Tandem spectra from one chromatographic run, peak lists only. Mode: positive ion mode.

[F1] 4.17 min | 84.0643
strong (>30%): 56.0502
medium (5-30%): 70.9998
weak (<5%): 57.0706

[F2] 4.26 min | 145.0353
strong (>30%): 122.0193
medium (5-30%): 60.9871 78.9976 97.0079 145.0351
weak (<5%): 62.9296 84.9602 99.0035 104.0087 121.9664 140.0294

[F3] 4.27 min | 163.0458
strong (>30%): 140.0297 163.0457
medium (5-30%): 80.9455 105.0335 116.9663 122.0193 138.0340 139.9820
weak (<5%): 56.9654 84.9601 98.9562 117.0700 145.0650

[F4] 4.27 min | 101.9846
strong (>30%): 56.9655 79.0184
medium (5-30%): 70.0131 88.0235

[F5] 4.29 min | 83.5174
strong (>30%): 56.0503 71.5547
medium (5-30%): 79.9909

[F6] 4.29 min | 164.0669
strong (>30%): 100.0247 118.0352 141.0247
medium (5-30%): 82.0142 123.0402 140.9827
weak (<5%): 56.9656 102.0919 117.9663 120.1018 139.9826 140.0296 141.0334 141.0504

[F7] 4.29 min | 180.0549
strong (>30%): 56.9655
medium (5-30%): 54.0345 97.9916 116.0019 174.9847
weak (<5%): 82.0655 84.9601 103.0067 105.0336 134.0123 139.0177 156.9744 159.9920 170.0125

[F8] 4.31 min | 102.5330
strong (>30%): 56.9655 79.0184
medium (5-30%): 70.0131 88.0235

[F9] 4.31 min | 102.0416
strong (>30%): 56.9655 79.0184
medium (5-30%): 70.0131 88.0235

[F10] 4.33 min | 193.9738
strong (>30%): 135.0440
medium (5-30%): 58.0658 107.0493
weak (<5%): 56.9655 152.9472 170.9577

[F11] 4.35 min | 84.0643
strong (>30%): 56.0502
weak (<5%): 67.0547

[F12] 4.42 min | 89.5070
strong (>30%): 61.0291 72.0813
medium (5-30%): 59.9688 72.0450

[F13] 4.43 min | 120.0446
strong (>30%): 102.0917
medium (5-30%): 59.0738 74.0606 97.0079 120.0444

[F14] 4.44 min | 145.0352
strong (>30%): 122.0193
medium (5-30%): 60.9871 78.9975 97.0079 145.0351
weak (<5%): 62.9297 84.9601 99.0035 104.0089 121.9663 140.0298

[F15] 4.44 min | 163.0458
strong (>30%): 105.0337 139.9820 140.0296 163.0456
medium (5-30%): 80.9456 116.9663 122.0192 138.0340
weak (<5%): 53.0394 56.9654 76.9286 84.9602 95.0493 98.9560

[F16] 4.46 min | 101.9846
strong (>30%): 56.9655 79.0184
medium (5-30%): 70.0131 88.0235
weak (<5%): 70.9593

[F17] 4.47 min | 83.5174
strong (>30%): 56.0501 71.1692
medium (5-30%): 50.4447 50.8058 53.7785

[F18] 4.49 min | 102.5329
strong (>30%): 56.9655 79.0184
medium (5-30%): 70.0131 88.0235

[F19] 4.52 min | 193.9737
strong (>30%): 135.0440
medium (5-30%): 58.0658 107.0493
weak (<5%): 56.9655 152.9470 170.9580 176.0706

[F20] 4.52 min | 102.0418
strong (>30%): 56.9655 79.0184
medium (5-30%): 70.0131 88.0235

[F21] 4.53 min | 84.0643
strong (>30%): 56.0502
weak (<5%): 50.9796 77.0815

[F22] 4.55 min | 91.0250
strong (>30%): 56.9655
medium (5-30%): 79.0183 88.0236
weak (<5%): 73.0845

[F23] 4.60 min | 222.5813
strong (>30%): 56.9655 176.9804 199.9964
medium (5-30%): 54.0345 103.0069 121.0172 158.9697 163.0176 170.0122 181.9859 184.0279 188.0228 194.9910 202.0386

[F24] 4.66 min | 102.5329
strong (>30%): 56.9655 79.0183
medium (5-30%): 70.0132 88.0235

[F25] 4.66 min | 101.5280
strong (>30%): 56.9655 79.0183
medium (5-30%): 70.0131 88.0235
weak (<5%): 59.0610 61.0077 97.9916

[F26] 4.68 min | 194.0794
strong (>30%): 135.0440
medium (5-30%): 58.0658 100.0246 107.0493
weak (<5%): 54.0345 56.9654 82.0143 92.0347 112.0244 115.0504 118.0348 152.9468 170.9579 179.0299

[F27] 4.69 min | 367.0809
strong (>30%): 84.9601 367.0805
medium (5-30%): 56.9655 102.9705 103.0070 121.0173 158.0122 184.0278 191.0126 202.0385 209.0232 210.0069 228.0175 263.0332

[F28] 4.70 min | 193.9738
strong (>30%): 135.0440
medium (5-30%): 58.0658 100.0246 107.0494
weak (<5%): 54.0345 56.9654 82.0142 92.0348 112.0246 115.0504 118.0351 170.9568 176.0707 179.0297

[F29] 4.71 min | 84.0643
strong (>30%): 56.0502
weak (<5%): 57.0707

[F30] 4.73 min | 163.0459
strong (>30%): 140.0297 163.0457
medium (5-30%): 56.9655 80.9456 105.0337 116.9664 122.0192 138.0341 139.9821
weak (<5%): 84.9604 98.9559 158.0120

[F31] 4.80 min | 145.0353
strong (>30%): 122.0193
medium (5-30%): 78.9975 97.0079 145.0351
weak (<5%): 60.9871 62.9297 84.9601 99.0036 104.0089 120.0239 121.9664 140.0295

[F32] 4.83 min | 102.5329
strong (>30%): 56.9655 79.0184
medium (5-30%): 70.0130 88.0235
weak (<5%): 58.9615

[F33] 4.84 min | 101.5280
strong (>30%): 56.9655 79.0183
medium (5-30%): 70.0131 88.0235
weak (<5%): 59.0610 61.0078 97.9916

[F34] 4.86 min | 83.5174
strong (>30%): 56.0502
medium (5-30%): 63.0606 63.2310

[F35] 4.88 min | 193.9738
strong (>30%): 135.0440
medium (5-30%): 58.0658 107.0492
weak (<5%): 152.9469 170.9571 176.0704

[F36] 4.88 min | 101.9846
strong (>30%): 56.9655 79.0183
medium (5-30%): 70.0130 88.0236

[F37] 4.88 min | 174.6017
strong (>30%): 84.9601 92.9500
medium (5-30%): 56.9654 58.9612 99.9872 102.9705 113.9638 122.0193 141.9586 148.0879 150.0143 151.0177 159.9692 163.0933

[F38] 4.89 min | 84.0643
strong (>30%): 56.0502

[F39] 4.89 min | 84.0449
strong (>30%): 84.0448
medium (5-30%): 56.0502

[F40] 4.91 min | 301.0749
strong (>30%): 301.0745
medium (5-30%): 84.9600 236.9213 254.9334
weak (<5%): 55.9075 56.0501 109.1059 126.8357 162.9204 180.9309 277.9563

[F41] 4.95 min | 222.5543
strong (>30%): 56.9655 176.9805 199.9965
medium (5-30%): 82.9955 97.9916 103.0069 122.0095 158.9694 171.9917 174.9846 181.9857 194.9913 202.0386
weak (<5%): 188.0227

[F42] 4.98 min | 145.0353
strong (>30%): 122.0193
medium (5-30%): 78.9975 97.0079 145.0351
weak (<5%): 60.9871 62.9297 84.9601 99.0035 104.0088 120.0237 121.9662 140.0298

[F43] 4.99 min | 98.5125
strong (>30%): 56.9655
weak (<5%): 70.0658

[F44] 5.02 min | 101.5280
strong (>30%): 56.9655 79.0183
medium (5-30%): 70.0131 88.0235
weak (<5%): 59.0610 61.0078 97.9916

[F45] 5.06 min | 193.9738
strong (>30%): 135.0440
medium (5-30%): 58.0658 107.0493
weak (<5%): 56.9656 59.0736 152.9468 170.9571 176.0703

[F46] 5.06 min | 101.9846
strong (>30%): 56.9655 79.0183
medium (5-30%): 70.0131 88.0235

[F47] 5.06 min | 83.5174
strong (>30%): 55.0548 56.0502 70.8291
medium (5-30%): 51.1084 64.4616

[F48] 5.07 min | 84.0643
strong (>30%): 56.0502
weak (<5%): 67.0550

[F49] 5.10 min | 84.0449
strong (>30%): 84.0449
medium (5-30%): 56.0502

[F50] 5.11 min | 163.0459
strong (>30%): 140.0297 163.0457
medium (5-30%): 56.9655 57.0707 80.9457 105.0339 116.9662 122.0191 129.0623 138.0339 139.9821 156.0330
weak (<5%): 84.9602 120.0570

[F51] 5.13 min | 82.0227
strong (>30%): 56.9655 69.8467
medium (5-30%): 67.5105
weak (<5%): 78.3924 79.0182

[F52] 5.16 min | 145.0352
strong (>30%): 122.0193
medium (5-30%): 78.9975 97.0079 121.9662 145.0351
weak (<5%): 60.9871 62.9296 80.9932 84.9601 99.0035 104.0087 120.0238 140.0297

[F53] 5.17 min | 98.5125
strong (>30%): 56.9655
weak (<5%): 57.0453 70.0658

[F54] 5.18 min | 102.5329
strong (>30%): 56.9655 79.0183
medium (5-30%): 70.0131 88.0236

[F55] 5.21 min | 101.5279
strong (>30%): 56.9654 79.0183
medium (5-30%): 70.0131 88.0235
weak (<5%): 59.0610 61.0078 97.9916

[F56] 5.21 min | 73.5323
strong (>30%): 56.0501 57.0342
medium (5-30%): 58.8072 68.5084

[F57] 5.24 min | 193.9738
strong (>30%): 135.0440
medium (5-30%): 58.0658 107.0494
weak (<5%): 91.0546 152.9466 170.9575

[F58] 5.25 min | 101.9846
strong (>30%): 56.9655 79.0183
medium (5-30%): 70.0130 88.0235
weak (<5%): 61.0080

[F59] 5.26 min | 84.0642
strong (>30%): 56.0502

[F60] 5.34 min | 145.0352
strong (>30%): 122.0193
medium (5-30%): 78.9975 97.0079 121.9662 145.0350
weak (<5%): 60.9871 62.9297 84.9601 99.0036 104.0088 120.0238 140.0298

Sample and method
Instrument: Q Exactive Plus
Method: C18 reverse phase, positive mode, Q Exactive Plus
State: MO
Material: backyard soil
Extract: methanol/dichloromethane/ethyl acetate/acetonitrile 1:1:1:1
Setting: city: Blue Springs
Data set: Universtiy of Oklahoma USA soils 2019
MassIVE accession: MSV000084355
